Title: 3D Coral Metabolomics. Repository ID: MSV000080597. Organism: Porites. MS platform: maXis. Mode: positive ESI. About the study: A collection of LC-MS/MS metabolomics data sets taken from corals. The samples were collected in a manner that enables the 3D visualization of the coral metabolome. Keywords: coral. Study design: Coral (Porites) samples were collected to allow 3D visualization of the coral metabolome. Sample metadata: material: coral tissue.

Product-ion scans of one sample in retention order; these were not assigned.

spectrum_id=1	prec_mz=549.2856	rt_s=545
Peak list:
549.285(100);
547.276(9);
521.296(20);
520.245(15);
504.252(11);
461.228(15);
447.219(22);
435.247(16);
434.258(10);
370.430(9);
199.095(11);
175.149(9);
111.043(13);
104.047(12)

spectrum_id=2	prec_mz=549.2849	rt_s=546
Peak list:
549.283(100);
491.249(12);
447.215(14);
436.862(12);
435.269(18);
235.172(14);
198.862(26);
197.142(13);
190.138(11);
174.134(12);
153.084(13);
123.037(12);
105.067(11);
103.933(15)

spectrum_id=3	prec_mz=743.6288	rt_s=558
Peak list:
743.630(100);
439.382(14);
427.749(20);
425.737(26);
381.315(15);
380.316(43);
372.738(21);
371.773(15);
370.744(25);
369.776(18);
367.782(30);
316.778(14);
314.775(20);
116.067(16)

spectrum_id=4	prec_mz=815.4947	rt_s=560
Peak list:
815.494(100);
813.565(14);
813.525(15);
605.393(13);
329.115(12);
289.155(12);
274.127(11);
270.068(11);
256.826(23);
217.109(12);
199.130(17);
182.128(12);
158.093(13);
144.078(12)

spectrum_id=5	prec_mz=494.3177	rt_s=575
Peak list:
492.545(18);
367.174(23);
365.168(50);
347.215(13);
327.113(14);
310.106(15);
309.104(100);
279.083(13);
253.043(49);
216.000(13);
213.077(15);
187.119(16);
107.082(13);
82.943(13)

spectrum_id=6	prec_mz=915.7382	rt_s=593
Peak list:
912.615(10);
911.628(8);
586.277(8);
471.369(11);
470.443(8);
470.368(32);
470.327(17);
469.363(100);
446.875(8);
395.156(9);
353.074(8);
312.781(10);
223.027(10);
200.110(9)

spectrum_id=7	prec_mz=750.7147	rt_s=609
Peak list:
486.654(27);
485.698(27);
483.699(28);
434.696(31);
432.693(80);
430.699(100);
429.734(30);
428.695(56);
427.734(28);
376.728(49);
374.735(28);
372.737(49);
370.740(28);
254.821(23)

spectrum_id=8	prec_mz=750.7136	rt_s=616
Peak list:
488.653(20);
485.697(25);
483.701(26);
481.697(23);
480.748(20);
434.687(23);
432.692(100);
430.696(56);
428.697(30);
427.740(24);
425.743(31);
376.735(35);
374.738(36);
372.734(41)

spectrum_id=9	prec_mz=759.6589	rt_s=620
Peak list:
548.611(66);
546.613(31);
544.622(21);
541.656(20);
492.650(100);
490.651(95);
488.657(28);
432.691(32);
430.696(24);
374.733(22);
258.854(20);
256.817(20);
198.863(21);
142.937(24)

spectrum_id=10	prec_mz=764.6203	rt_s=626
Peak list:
608.563(26);
606.564(56);
604.647(24);
604.575(67);
601.611(49);
552.608(55);
550.608(70);
548.610(100);
547.644(24);
546.610(44);
494.657(25);
488.652(27);
430.695(38);
374.735(39)

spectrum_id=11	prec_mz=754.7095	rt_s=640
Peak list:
546.606(26);
490.656(82);
488.656(96);
486.662(35);
436.691(26);
434.689(26);
432.695(100);
430.696(72);
428.702(30);
376.737(25);
374.734(27);
372.737(25);
314.779(29);
256.819(33)

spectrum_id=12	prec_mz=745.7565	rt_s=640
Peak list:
480.750(39);
477.787(33);
430.697(37);
427.741(36);
425.745(62);
423.747(33);
374.738(100);
372.736(95);
370.741(60);
369.780(68);
367.788(80);
365.782(38);
316.776(54);
314.783(34)

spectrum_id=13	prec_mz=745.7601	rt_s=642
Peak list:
430.694(40);
428.701(45);
427.741(37);
425.739(27);
423.739(35);
420.786(36);
374.738(43);
372.738(100);
371.774(33);
370.744(38);
369.783(33);
366.822(29);
316.780(49);
314.780(29)

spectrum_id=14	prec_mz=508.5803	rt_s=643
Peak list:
508.578(100);
397.779(18);
395.091(14);
290.068(14);
249.203(17);
249.161(15);
248.162(17);
239.235(13);
200.855(14);
198.103(15);
196.855(15);
136.041(31);
117.059(15);
110.108(13)

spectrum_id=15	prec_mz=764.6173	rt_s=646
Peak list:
606.568(72);
604.573(27);
550.614(100);
548.609(100);
546.615(35);
490.652(59);
486.670(23);
434.694(30);
432.695(69);
430.696(38);
372.738(72);
370.741(27);
256.820(50);
254.820(44)

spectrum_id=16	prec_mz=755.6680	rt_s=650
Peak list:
546.623(15);
490.651(72);
488.657(100);
487.695(18);
486.656(34);
485.702(21);
434.688(49);
432.693(48);
430.695(75);
428.697(23);
376.730(16);
374.734(35);
372.737(24);
370.741(18)

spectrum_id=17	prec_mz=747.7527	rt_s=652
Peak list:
483.698(38);
482.740(27);
432.694(63);
430.696(100);
429.732(40);
428.699(89);
427.742(36);
425.739(46);
376.736(30);
374.734(78);
372.739(68);
370.741(38);
256.816(33);
254.824(38)

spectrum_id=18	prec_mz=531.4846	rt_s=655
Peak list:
531.484(100);
529.376(22);
481.158(12);
412.167(12);
357.143(12);
313.980(13);
313.888(12);
254.818(14);
249.153(12);
236.800(14);
203.033(11);
196.863(21);
176.028(12);
124.082(12)

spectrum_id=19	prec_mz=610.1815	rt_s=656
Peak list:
421.000(24);
418.995(19);
417.028(23);
415.035(23);
358.070(21);
356.071(40);
355.070(100);
299.062(54);
287.002(19);
285.012(54);
267.993(19);
239.095(37);
221.082(33);
149.046(56)

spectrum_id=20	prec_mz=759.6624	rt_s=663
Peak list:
548.612(69);
546.613(78);
544.619(36);
492.651(75);
490.654(90);
488.655(100);
436.680(44);
434.694(50);
432.697(28);
430.698(26);
372.735(26);
258.813(30);
256.819(56);
198.862(31)

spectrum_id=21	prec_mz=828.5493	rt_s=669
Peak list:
689.422(16);
560.841(15);
488.201(16);
460.833(19);
457.855(19);
428.696(22);
332.169(17);
251.182(18);
198.861(16);
169.109(17);
166.096(100);
165.110(35);
164.118(15);
124.087(29)

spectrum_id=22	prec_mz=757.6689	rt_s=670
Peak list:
546.615(34);
545.659(12);
490.654(100);
488.654(80);
486.654(26);
485.696(14);
436.689(14);
434.691(33);
432.692(39);
430.698(24);
428.700(13);
374.733(18);
256.824(13);
254.827(17)

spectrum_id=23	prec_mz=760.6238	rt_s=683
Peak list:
550.611(44);
548.611(65);
546.619(57);
544.615(25);
490.652(100);
488.653(31);
486.659(24);
434.690(37);
432.691(58);
430.697(46);
428.697(34);
374.737(30);
370.740(26);
254.822(26)

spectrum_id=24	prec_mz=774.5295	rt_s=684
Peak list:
490.655(53);
488.654(44);
434.687(44);
432.695(77);
430.698(100);
376.733(62);
374.734(69);
372.736(89);
370.745(41);
314.778(42);
256.820(96);
254.823(71);
198.861(44);
196.863(58)

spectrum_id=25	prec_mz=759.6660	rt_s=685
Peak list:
550.602(38);
548.613(100);
546.616(65);
545.657(28);
544.619(54);
488.653(69);
434.689(44);
432.693(37);
430.693(61);
428.700(29);
372.736(53);
256.819(46);
254.822(48);
196.864(28)

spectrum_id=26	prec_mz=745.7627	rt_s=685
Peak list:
480.738(37);
432.695(27);
430.692(30);
428.702(22);
427.739(22);
425.742(51);
424.783(29);
422.790(27);
374.737(28);
372.739(100);
370.737(38);
369.779(56);
367.779(34);
316.772(23)

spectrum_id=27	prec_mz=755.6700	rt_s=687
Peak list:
546.605(28);
544.610(41);
492.652(41);
490.652(71);
488.655(100);
486.662(47);
485.692(63);
434.691(52);
432.694(60);
430.700(68);
428.705(31);
374.736(33);
256.821(31);
254.822(28)

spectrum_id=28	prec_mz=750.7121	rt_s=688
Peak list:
488.659(33);
486.658(33);
485.693(26);
483.728(17);
483.697(23);
434.687(25);
432.692(68);
430.696(100);
428.701(34);
427.734(23);
425.739(22);
376.738(36);
374.737(35);
372.737(47)

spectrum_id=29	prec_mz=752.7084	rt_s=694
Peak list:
490.652(40);
488.656(48);
487.701(14);
486.657(37);
485.694(20);
436.692(14);
434.691(38);
432.692(100);
430.694(35);
428.700(28);
427.739(15);
374.733(29);
372.740(17);
256.822(18)

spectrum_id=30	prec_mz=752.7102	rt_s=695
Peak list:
490.654(29);
488.654(71);
487.693(16);
486.657(50);
485.698(21);
434.698(26);
432.693(100);
430.696(87);
428.701(44);
427.735(22);
374.734(45);
372.740(26);
256.817(19);
254.817(25)
